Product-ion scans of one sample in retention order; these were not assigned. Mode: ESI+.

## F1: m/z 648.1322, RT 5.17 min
peaks = {291.107: 9, 327.081: 16, 329.377: 5, 337.100: 100, 338.103: 13, 346.029: 42, 347.027: 13, 348.025: 21, 349.030: 6, 350.013: 6, 378.070: 6, 382.996: 5, 398.022: 8, 414.036: 8, 419.118: 6, 453.988: 8, 454.082: 78, 455.085: 40, 456.082: 91, 457.085: 28, 458.083: 19, 472.095: 6}

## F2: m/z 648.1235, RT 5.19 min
peaks = {276.087: 11, 327.074: 11, 329.073: 11, 337.039: 5, 337.098: 100, 338.104: 16, 340.085: 5, 346.029: 33, 347.035: 10, 348.026: 25, 376.075: 5, 383.142: 4, 385.024: 4, 421.112: 4, 449.235: 4, 454.082: 63, 455.087: 18, 456.039: 5, 456.081: 61, 457.080: 10, 458.083: 15, 648.127: 46}

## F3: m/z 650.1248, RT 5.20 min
peaks = {277.102: 3, 313.067: 3, 327.075: 8, 337.031: 3, 337.101: 100, 338.103: 26, 340.080: 4, 346.024: 18, 347.026: 6, 348.021: 14, 349.027: 3, 383.138: 3, 385.009: 3, 418.113: 3, 454.080: 42, 455.086: 18, 456.081: 37, 457.086: 9, 458.080: 10, 472.089: 3, 648.126: 30, 650.123: 22}

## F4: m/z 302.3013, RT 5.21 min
peaks = {130.078: 4, 140.112: 4, 159.968: 9, 163.068: 10, 173.011: 4, 212.851: 5, 215.024: 7, 217.052: 7, 217.084: 5, 220.028: 5, 244.096: 5, 250.936: 7, 265.141: 7, 266.977: 5, 271.275: 4, 285.050: 8, 287.134: 6, 297.166: 5, 302.304: 100}

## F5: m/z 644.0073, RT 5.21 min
peaks = {143.068: 9, 195.026: 8, 286.993: 8, 305.199: 9, 310.039: 7, 311.060: 8, 327.083: 18, 335.021: 7, 339.043: 17, 346.026: 24, 347.038: 13, 383.133: 7, 385.040: 7, 451.010: 7, 454.086: 100, 456.104: 7, 571.096: 7, 571.356: 8, 591.944: 8, 618.943: 7, 622.007: 9, 627.340: 7}

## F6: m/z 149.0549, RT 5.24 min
peaks = {90.975: 5, 91.055: 3, 105.032: 23, 122.016: 4, 149.058: 100}

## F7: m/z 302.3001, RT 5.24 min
peaks = {95.085: 14, 131.068: 7, 147.115: 6, 168.020: 6, 183.089: 6, 184.835: 14, 243.006: 5, 276.239: 11, 285.218: 9, 300.287: 6, 302.303: 100}

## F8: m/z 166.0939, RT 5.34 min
peaks = {84.042: 8, 84.956: 52, 102.967: 8, 108.951: 6, 116.966: 7, 123.093: 8, 124.085: 55, 125.068: 15, 125.086: 7, 125.984: 8, 143.997: 21, 155.143: 8, 159.999: 8, 166.095: 100}

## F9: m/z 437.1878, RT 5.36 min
peaks = {135.079: 11, 160.000: 6, 165.124: 8, 215.059: 6, 266.136: 8, 276.959: 9, 285.898: 8, 299.254: 36, 334.956: 7, 360.080: 6, 371.901: 7, 377.152: 6, 387.139: 10, 389.958: 9, 400.334: 6, 404.361: 8, 414.488: 9, 417.121: 6, 426.208: 7, 435.259: 12, 435.336: 7, 437.192: 100}

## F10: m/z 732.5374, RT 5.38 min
peaks = {175.131: 38, 184.075: 33, 223.878: 24, 275.147: 32, 291.219: 31, 312.915: 33, 328.021: 36, 337.100: 100, 349.267: 47, 397.197: 27, 407.034: 24, 427.667: 28, 433.517: 31, 525.057: 38, 556.185: 33, 656.170: 24, 663.062: 38, 692.508: 29, 694.145: 27, 698.752: 32, 715.520: 44, 732.543: 61}

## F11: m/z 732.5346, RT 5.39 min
peaks = {117.092: 100, 131.053: 24, 156.080: 25, 166.083: 25, 191.128: 25, 216.101: 22, 225.090: 41, 291.204: 22, 344.088: 23, 349.256: 24, 352.919: 24, 375.164: 26, 398.177: 29, 418.671: 27, 443.164: 28, 451.040: 30, 496.140: 25, 552.849: 25, 591.936: 26, 602.338: 25, 663.324: 24, 693.906: 23}

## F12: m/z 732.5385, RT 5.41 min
peaks = {117.085: 26, 175.130: 55, 204.078: 13, 233.150: 14, 236.218: 21, 296.023: 13, 303.028: 16, 325.076: 14, 354.160: 17, 362.932: 14, 392.815: 15, 456.060: 13, 458.998: 14, 500.897: 16, 519.225: 14, 616.118: 13, 666.063: 21, 669.011: 14, 687.094: 20, 694.135: 13, 711.060: 17, 732.541: 100}

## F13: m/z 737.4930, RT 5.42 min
peaks = {115.086: 1, 147.118: 1, 175.131: 1, 331.200: 1, 337.121: 1, 366.861: 1, 427.999: 1, 428.122: 1, 485.023: 1, 520.529: 1, 563.366: 2, 589.244: 1, 603.335: 1, 655.019: 1, 671.853: 1, 685.244: 2, 688.885: 1, 706.262: 1, 733.540: 1, 734.555: 3, 735.506: 2, 737.496: 100}

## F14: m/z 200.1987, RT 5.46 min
peaks = {112.118: 5, 125.063: 6, 149.987: 6, 176.974: 8, 177.021: 7, 194.046: 9, 200.198: 100}

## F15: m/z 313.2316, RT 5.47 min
peaks = {77.036: 3, 105.032: 24, 121.068: 4, 125.083: 5, 127.111: 3, 131.085: 3, 138.984: 3, 149.056: 100, 150.059: 9, 159.114: 6, 168.037: 4, 212.045: 3, 217.177: 3, 268.257: 3, 269.143: 4, 269.966: 3, 270.273: 3, 277.209: 3, 278.208: 4, 290.003: 3, 311.059: 4, 313.229: 24}

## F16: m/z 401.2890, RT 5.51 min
peaks = {80.949: 19, 109.098: 16, 124.086: 22, 145.093: 20, 151.071: 18, 169.064: 26, 197.010: 19, 239.229: 18, 267.207: 18, 342.246: 17, 343.184: 16, 345.066: 19, 356.994: 16, 357.989: 23, 366.989: 18, 381.911: 19, 383.191: 16, 383.293: 46, 384.102: 19, 384.310: 45, 399.134: 17, 399.309: 100}

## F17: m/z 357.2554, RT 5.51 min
peaks = {90.967: 64, 102.056: 82, 105.033: 62, 109.099: 51, 115.036: 62, 121.099: 59, 163.076: 62, 207.903: 67, 211.122: 46, 249.148: 67, 261.047: 54, 271.949: 59, 276.099: 72, 297.252: 46, 314.162: 41, 341.235: 41, 342.088: 59, 355.189: 64, 355.231: 41, 355.276: 100}

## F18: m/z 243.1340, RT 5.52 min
peaks = {103.122: 5, 121.065: 5, 135.104: 6, 149.023: 12, 183.174: 4, 185.067: 6, 195.030: 6, 208.095: 4, 221.100: 6, 221.962: 5, 226.186: 5, 243.133: 100}

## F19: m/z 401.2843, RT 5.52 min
peaks = {136.923: 5, 162.026: 4, 204.884: 4, 213.913: 4, 215.021: 4, 255.991: 5, 271.064: 5, 279.175: 4, 286.739: 4, 305.943: 6, 309.263: 3, 333.003: 5, 337.953: 5, 342.230: 8, 369.330: 7, 384.293: 4, 384.320: 4, 385.303: 5, 392.680: 8, 399.071: 3, 399.305: 24, 401.282: 100}

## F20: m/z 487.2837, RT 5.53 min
peaks = {89.057: 7, 99.042: 5, 117.070: 5, 155.003: 6, 173.009: 4, 235.017: 6, 296.004: 6, 337.097: 4, 341.114: 4, 348.020: 5, 402.171: 5, 416.207: 6, 420.173: 6, 429.112: 4, 437.181: 10, 442.105: 5, 442.201: 9, 443.045: 7, 445.094: 6, 452.285: 5, 463.850: 5, 487.285: 100}

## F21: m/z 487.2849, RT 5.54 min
peaks = {133.061: 6, 162.110: 7, 268.196: 6, 282.273: 7, 292.013: 8, 320.938: 7, 327.191: 6, 387.126: 9, 399.044: 7, 401.158: 7, 405.185: 7, 419.167: 10, 420.165: 8, 437.186: 11, 442.185: 25, 465.203: 8, 467.354: 9, 468.362: 9, 476.998: 9, 484.231: 8, 484.349: 9, 487.283: 100}

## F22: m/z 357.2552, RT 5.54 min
peaks = {105.030: 6, 115.075: 8, 130.070: 7, 163.074: 19, 163.145: 6, 176.997: 6, 212.167: 6, 220.934: 7, 221.177: 10, 245.111: 6, 267.057: 6, 279.211: 7, 285.019: 11, 289.869: 5, 294.005: 5, 297.895: 5, 312.887: 6, 335.253: 6, 337.193: 5, 347.206: 6, 355.277: 13, 357.258: 100}

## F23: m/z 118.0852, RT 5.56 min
peaks = {96.511: 4, 107.026: 5, 118.085: 100}

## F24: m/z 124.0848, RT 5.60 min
peaks = {83.060: 3, 106.068: 4, 121.023: 2, 124.087: 100}

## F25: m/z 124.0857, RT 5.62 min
peaks = {83.052: 6, 97.063: 3, 105.032: 2, 124.086: 100}

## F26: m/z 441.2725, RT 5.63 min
peaks = {100.075: 4, 155.011: 5, 173.020: 5, 174.980: 4, 195.973: 4, 197.086: 4, 216.060: 6, 268.261: 10, 272.943: 5, 299.255: 100, 300.259: 19, 308.987: 4, 342.314: 4, 371.158: 5, 379.223: 6, 380.224: 5, 393.049: 4, 401.021: 5, 407.131: 4, 422.259: 16, 439.109: 4, 441.273: 14}

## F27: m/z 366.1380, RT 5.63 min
peaks = {105.067: 26, 109.100: 21, 177.982: 38, 183.952: 31, 232.920: 21, 242.219: 26, 323.184: 29, 330.159: 26, 334.313: 29, 336.170: 21, 342.379: 21, 342.676: 23, 344.958: 21, 347.171: 100, 349.195: 29, 357.977: 21}

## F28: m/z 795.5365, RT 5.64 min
peaks = {173.040: 7, 203.054: 8, 256.114: 9, 303.001: 8, 331.186: 7, 357.042: 7, 416.777: 8, 451.222: 8, 486.133: 7, 501.313: 7, 506.795: 9, 538.511: 8, 571.740: 10, 637.019: 8, 708.739: 7, 712.817: 8, 731.006: 8, 754.046: 7, 778.991: 8, 793.466: 8, 793.594: 7, 795.535: 100}

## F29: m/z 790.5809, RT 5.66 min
peaks = {101.065: 27, 168.032: 29, 175.129: 19, 184.073: 100, 233.170: 31, 238.109: 15, 277.099: 16, 320.934: 17, 355.124: 17, 366.977: 24, 368.133: 29, 394.184: 21, 420.161: 17, 524.907: 19, 554.600: 23, 638.140: 17, 644.023: 25, 686.881: 16, 728.379: 19, 732.059: 18, 788.525: 17, 790.578: 65}

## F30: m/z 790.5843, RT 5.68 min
peaks = {115.073: 30, 117.090: 59, 132.076: 20, 151.015: 27, 184.069: 30, 186.973: 20, 214.123: 25, 242.984: 20, 265.129: 30, 366.179: 22, 420.207: 30, 480.007: 22, 497.865: 21, 502.433: 25, 503.706: 26, 576.632: 21, 587.987: 35, 633.793: 24, 677.346: 20, 732.236: 23, 787.644: 27, 790.578: 100}

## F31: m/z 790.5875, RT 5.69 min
peaks = {117.091: 68, 169.980: 16, 175.120: 15, 184.073: 31, 186.075: 14, 285.064: 14, 296.995: 15, 313.272: 15, 359.039: 14, 409.006: 15, 436.186: 15, 476.067: 23, 570.820: 15, 614.955: 18, 650.753: 14, 657.580: 17, 670.552: 18, 680.299: 16, 686.808: 14, 732.298: 16, 787.703: 15, 790.589: 100}

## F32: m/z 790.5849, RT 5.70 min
peaks = {102.067: 21, 117.093: 24, 157.117: 20, 164.873: 17, 175.131: 18, 184.074: 39, 233.174: 17, 257.020: 20, 262.893: 25, 286.995: 20, 331.658: 28, 398.152: 21, 404.156: 17, 562.237: 18, 586.170: 18, 620.133: 18, 643.289: 21, 759.185: 18, 771.499: 20, 786.980: 22, 788.577: 24, 790.582: 100}

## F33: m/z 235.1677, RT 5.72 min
peaks = {123.040: 11, 161.058: 11, 176.118: 7, 176.973: 20, 177.022: 7, 177.105: 5, 179.109: 10, 191.960: 7, 195.973: 11, 215.023: 11, 218.162: 10, 229.040: 9, 230.995: 6, 235.166: 100}

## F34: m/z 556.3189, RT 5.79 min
peaks = {78.043: 8, 105.060: 6, 146.013: 10, 146.045: 7, 146.079: 59, 159.922: 7, 164.091: 14, 203.121: 7, 233.084: 6, 273.176: 6, 299.987: 6, 313.269: 38, 337.105: 7, 368.118: 6, 375.088: 9, 380.949: 10, 408.059: 8, 473.017: 8, 514.096: 7, 536.355: 8, 554.243: 8, 556.326: 100}

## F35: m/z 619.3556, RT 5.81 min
peaks = {212.915: 11, 227.924: 13, 243.937: 13, 244.925: 11, 245.940: 22, 267.937: 16, 287.942: 25, 290.923: 21, 291.941: 12, 329.952: 12, 331.954: 11, 351.964: 14, 373.962: 15, 393.971: 27, 411.981: 11, 413.979: 25, 415.970: 12, 455.981: 15, 475.989: 17, 477.992: 27, 540.004: 100, 558.023: 23}

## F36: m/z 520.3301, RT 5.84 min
peaks = {104.091: 11, 104.104: 23, 119.083: 7, 166.040: 9, 167.940: 11, 181.093: 10, 184.072: 100, 184.144: 7, 185.072: 14, 196.060: 8, 196.942: 11, 198.047: 13, 210.850: 8, 253.077: 8, 327.042: 10, 339.291: 9, 415.218: 8, 432.454: 16, 435.145: 8, 461.201: 10, 487.015: 8, 518.316: 15}

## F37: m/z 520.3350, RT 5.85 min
peaks = {104.107: 28, 105.109: 8, 124.999: 9, 142.025: 3, 184.072: 54, 209.077: 3, 244.093: 3, 252.252: 3, 258.119: 5, 282.884: 3, 337.272: 3, 340.255: 2, 358.968: 3, 364.105: 3, 450.517: 2, 479.045: 2, 497.042: 4, 498.895: 3, 503.281: 2, 516.039: 2, 518.310: 3, 520.338: 100}

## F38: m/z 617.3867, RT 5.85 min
peaks = {210.916: 29, 212.913: 38, 243.944: 25, 245.934: 80, 247.930: 56, 250.909: 25, 267.935: 20, 269.932: 53, 287.945: 39, 289.942: 36, 329.958: 40, 331.954: 40, 351.956: 32, 393.966: 61, 413.979: 50, 415.977: 56, 433.429: 20, 457.968: 22, 475.988: 54, 477.986: 100, 539.997: 75, 617.380: 61}

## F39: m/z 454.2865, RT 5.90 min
peaks = {103.048: 7, 137.134: 8, 140.069: 13, 157.106: 8, 163.112: 8, 217.073: 7, 239.194: 7, 273.200: 9, 282.273: 29, 303.027: 7, 311.269: 16, 313.274: 100, 314.269: 12, 337.100: 10, 370.950: 9, 394.033: 7, 396.001: 8, 432.152: 10, 436.279: 9, 437.277: 11, 451.358: 7, 452.324: 8}

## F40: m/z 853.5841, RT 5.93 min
peaks = {84.974: 7, 142.943: 10, 187.027: 10, 198.969: 8, 227.119: 7, 229.133: 8, 270.708: 7, 334.934: 9, 361.017: 10, 394.134: 8, 459.245: 10, 480.290: 9, 630.949: 11, 658.266: 8, 702.192: 8, 728.062: 8, 757.811: 7, 768.064: 9, 770.936: 8, 834.436: 9, 850.626: 8, 853.576: 100}

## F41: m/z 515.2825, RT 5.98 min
peaks = {97.029: 6, 101.022: 5, 127.037: 5, 137.056: 7, 171.023: 4, 181.050: 5, 184.069: 8, 197.070: 5, 199.108: 5, 217.075: 5, 217.113: 5, 283.933: 6, 285.244: 6, 335.250: 6, 407.173: 4, 447.298: 11, 453.120: 5, 469.277: 9, 470.035: 5, 501.185: 5, 513.290: 10, 515.283: 100}

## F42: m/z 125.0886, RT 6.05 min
peaks = {83.061: 37, 84.045: 100}

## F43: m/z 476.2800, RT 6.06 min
peaks = {89.994: 10, 119.087: 11, 211.978: 14, 274.807: 11, 277.104: 9, 279.078: 11, 313.271: 37, 314.281: 28, 323.269: 9, 348.024: 30, 389.404: 11, 411.262: 12, 415.215: 14, 433.231: 100, 434.224: 30, 456.088: 34, 457.095: 21, 457.771: 10, 458.256: 10, 473.335: 23, 474.084: 13, 474.314: 24}

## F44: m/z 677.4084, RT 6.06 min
peaks = {76.021: 9, 95.087: 11, 158.966: 8, 184.072: 10, 194.194: 12, 235.975: 10, 255.978: 12, 257.038: 9, 268.259: 9, 290.984: 8, 335.248: 8, 337.106: 42, 365.136: 46, 366.143: 26, 382.283: 11, 537.480: 13, 537.544: 8, 538.482: 10, 538.517: 10, 603.089: 9, 613.507: 12, 677.408: 100}

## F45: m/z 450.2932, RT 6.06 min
peaks = {95.083: 7, 100.109: 8, 118.925: 11, 162.134: 8, 167.082: 6, 171.041: 8, 177.083: 16, 189.165: 7, 190.966: 8, 192.946: 7, 205.104: 7, 280.121: 7, 282.276: 18, 313.270: 100, 331.218: 11, 338.113: 8, 409.278: 9, 413.272: 7, 436.276: 20, 441.309: 8, 446.777: 10, 448.320: 8}

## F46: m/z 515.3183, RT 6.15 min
peaks = {85.027: 1, 99.081: 1, 104.105: 3, 172.094: 1, 216.059: 1, 267.100: 1, 313.276: 2, 315.267: 2, 319.939: 1, 334.148: 1, 387.280: 1, 454.227: 1, 459.250: 7, 460.248: 1, 483.414: 1, 494.690: 2, 512.114: 1, 512.302: 3, 513.202: 1, 513.296: 2, 513.815: 2, 515.318: 100}

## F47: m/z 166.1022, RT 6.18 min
peaks = {84.959: 9, 123.009: 7, 123.090: 7, 124.086: 100, 125.985: 13, 126.970: 9, 143.994: 16, 145.052: 11, 166.098: 52}

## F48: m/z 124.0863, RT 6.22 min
peaks = {101.007: 3, 124.086: 100}

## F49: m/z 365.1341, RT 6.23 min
peaks = {80.947: 4, 90.954: 3, 99.080: 5, 104.105: 4, 135.045: 3, 140.011: 5, 163.108: 3, 195.125: 4, 205.083: 4, 230.933: 3, 243.084: 3, 307.951: 3, 323.093: 4, 327.229: 4, 345.313: 3, 357.902: 3, 365.137: 100}

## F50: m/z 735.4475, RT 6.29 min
peaks = {87.045: 9, 89.061: 10, 104.108: 7, 131.070: 6, 133.084: 10, 152.020: 7, 177.122: 12, 184.071: 10, 203.125: 6, 221.982: 6, 226.124: 6, 226.958: 12, 240.073: 7, 253.001: 7, 283.716: 12, 337.097: 8, 419.179: 7, 518.333: 8, 690.450: 10, 731.568: 6, 732.499: 7, 735.450: 100}

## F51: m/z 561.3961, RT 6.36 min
peaks = {104.105: 5, 171.075: 4, 198.981: 6, 217.046: 8, 247.141: 10, 281.923: 9, 374.983: 4, 383.147: 4, 389.033: 5, 399.953: 5, 414.178: 5, 433.184: 5, 439.263: 6, 443.263: 5, 507.048: 4, 515.572: 6, 516.118: 4, 519.154: 4, 544.021: 5, 558.344: 5, 559.296: 5, 561.394: 100}

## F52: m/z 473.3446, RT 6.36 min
peaks = {120.041: 6, 121.062: 12, 124.084: 8, 131.090: 8, 138.055: 9, 145.022: 9, 151.082: 8, 173.094: 9, 179.070: 7, 208.048: 6, 239.235: 11, 305.160: 9, 306.165: 14, 313.279: 7, 323.668: 8, 337.270: 8, 352.195: 8, 412.212: 6, 429.240: 14, 470.331: 9, 471.332: 13, 473.343: 100}

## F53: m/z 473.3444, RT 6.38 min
peaks = {85.027: 8, 115.076: 8, 132.982: 8, 133.061: 8, 152.063: 10, 158.967: 8, 159.118: 9, 169.059: 7, 174.057: 8, 215.062: 6, 239.014: 9, 243.071: 9, 285.181: 9, 304.259: 7, 313.274: 7, 336.932: 9, 365.307: 9, 377.084: 7, 378.311: 7, 397.283: 8, 433.227: 9, 473.349: 100}

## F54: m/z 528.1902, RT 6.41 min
peaks = {276.094: 8, 277.101: 11, 278.111: 12, 310.054: 8, 313.072: 8, 327.081: 19, 346.031: 58, 347.036: 16, 348.031: 24, 349.047: 9, 350.043: 12, 383.014: 10, 385.012: 8, 454.084: 18, 455.088: 8, 456.085: 17, 510.152: 100, 511.158: 37, 512.102: 7, 512.150: 91, 513.152: 24, 514.150: 19}

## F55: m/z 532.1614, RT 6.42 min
peaks = {276.094: 6, 277.098: 5, 278.108: 6, 327.082: 5, 329.076: 6, 346.032: 10, 347.034: 8, 348.029: 22, 349.032: 4, 350.037: 7, 385.016: 5, 387.017: 5, 456.087: 9, 457.089: 4, 458.089: 5, 511.157: 23, 512.151: 57, 513.153: 21, 514.149: 28, 529.162: 16, 530.160: 100, 532.161: 29}

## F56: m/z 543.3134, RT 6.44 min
peaks = {83.049: 11, 86.098: 12, 162.114: 9, 163.050: 9, 164.977: 9, 173.077: 12, 239.240: 11, 240.107: 10, 266.991: 9, 304.036: 15, 313.275: 12, 318.929: 11, 337.104: 20, 353.166: 9, 374.387: 12, 410.340: 11, 485.262: 52, 498.311: 20, 499.261: 9, 541.288: 22, 541.351: 10, 543.317: 100}

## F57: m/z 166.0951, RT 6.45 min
peaks = {84.953: 4, 124.087: 58, 125.085: 14, 131.972: 6, 143.999: 4, 148.090: 11, 151.011: 10, 166.096: 100}

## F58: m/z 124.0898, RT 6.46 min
peaks = {99.988: 3, 113.960: 2, 124.086: 100}

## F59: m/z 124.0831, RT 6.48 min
peaks = {80.016: 2, 83.059: 2, 84.042: 2, 107.058: 2, 108.047: 3, 124.086: 100}

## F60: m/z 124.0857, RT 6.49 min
peaks = {84.047: 2, 107.059: 6, 124.086: 100}

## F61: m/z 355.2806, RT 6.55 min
peaks = {81.071: 8, 125.024: 7, 135.081: 6, 159.112: 9, 209.113: 5, 230.141: 6, 250.192: 8, 268.962: 9, 269.235: 5, 277.247: 6, 288.917: 5, 301.141: 5, 319.154: 7, 322.277: 6, 324.328: 8, 331.298: 11, 332.326: 14, 333.312: 9, 353.138: 8, 353.212: 9, 353.258: 10, 355.285: 100}

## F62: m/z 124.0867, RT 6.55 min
peaks = {123.016: 2, 123.089: 14, 123.964: 3, 124.043: 4, 124.087: 100, 124.135: 3}

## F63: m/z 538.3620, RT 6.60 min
peaks = {103.037: 10, 113.059: 8, 125.130: 8, 169.035: 8, 180.083: 8, 222.220: 8, 239.240: 10, 267.263: 10, 300.056: 8, 341.223: 11, 341.266: 100, 342.274: 19, 343.915: 7, 395.369: 7, 421.936: 9, 425.268: 8, 439.750: 10, 471.075: 8, 497.306: 12, 535.401: 11, 536.208: 11, 536.334: 9}

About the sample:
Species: Homo sapiens
Instrument: impact
Study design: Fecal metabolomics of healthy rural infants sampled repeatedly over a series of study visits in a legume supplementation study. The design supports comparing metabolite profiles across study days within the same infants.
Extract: ethanol-water (9:1)
Clinical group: healthy
Time: day 24
Method: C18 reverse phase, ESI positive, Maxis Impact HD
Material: feces
Study: Malawi Legume Study
Tags: Stool, metabolomics
MassIVE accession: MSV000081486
